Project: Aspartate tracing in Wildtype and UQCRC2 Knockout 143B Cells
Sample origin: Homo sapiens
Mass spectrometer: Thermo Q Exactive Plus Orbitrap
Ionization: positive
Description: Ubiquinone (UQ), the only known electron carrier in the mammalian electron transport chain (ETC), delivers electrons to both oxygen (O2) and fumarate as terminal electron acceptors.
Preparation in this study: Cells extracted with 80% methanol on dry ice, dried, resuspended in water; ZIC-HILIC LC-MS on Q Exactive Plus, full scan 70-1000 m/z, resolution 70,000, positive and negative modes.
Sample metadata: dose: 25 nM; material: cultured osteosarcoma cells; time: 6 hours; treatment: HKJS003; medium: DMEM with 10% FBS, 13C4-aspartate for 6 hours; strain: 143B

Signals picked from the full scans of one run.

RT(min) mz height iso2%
8.09 446.158 1.8e5 -
8.11 257.971 1.8e5 -
8.11 340.047 1.5e5 -
8.11 330.139 9.9e4 -
8.11 105.070 9.3e4 -
8.14 711.068 2.5e5 -
8.14 101.108 1.4e5 -
8.14 212.105 1.4e5 -
8.14 73.790 1.3e5 -
8.14 149.059 1.0e5 -
8.14 141.006 9.5e4 -
8.16 446.053 2.3e5 -
8.16 284.079 2.0e5 -
8.16 444.055 1.7e5 -
8.16 177.043 1.2e5 -
8.16 161.096 8.1e4 -
8.16 550.627 7.3e4 -
8.19 212.084 2.0e5 -
8.19 114.055 1.6e5 -
8.19 717.059 1.5e5 -
8.19 96.045 1.3e5 -
8.19 81.045 1.2e5 -
8.19 196.126 1.1e5 -
8.19 157.074 1.0e5 -
8.19 116.062 9.7e4 -
8.21 80.050 1.8e5 -
8.21 524.057 1.5e5 -
8.21 132.093 1.3e5 -
8.21 349.117 1.1e5 -
8.21 187.096 8.4e4 -
8.21 186.106 7.9e4 -
8.21 166.122 7.5e4 -
8.23 136.062 2.4e5 -
8.23 93.045 1.8e5 -
8.23 212.106 1.6e5 -
8.23 428.036 1.6e5 -
8.23 111.055 1.3e5 -
8.26 185.110 2.5e5 -
8.26 170.092 2.2e5 -
8.26 133.076 1.1e5 -
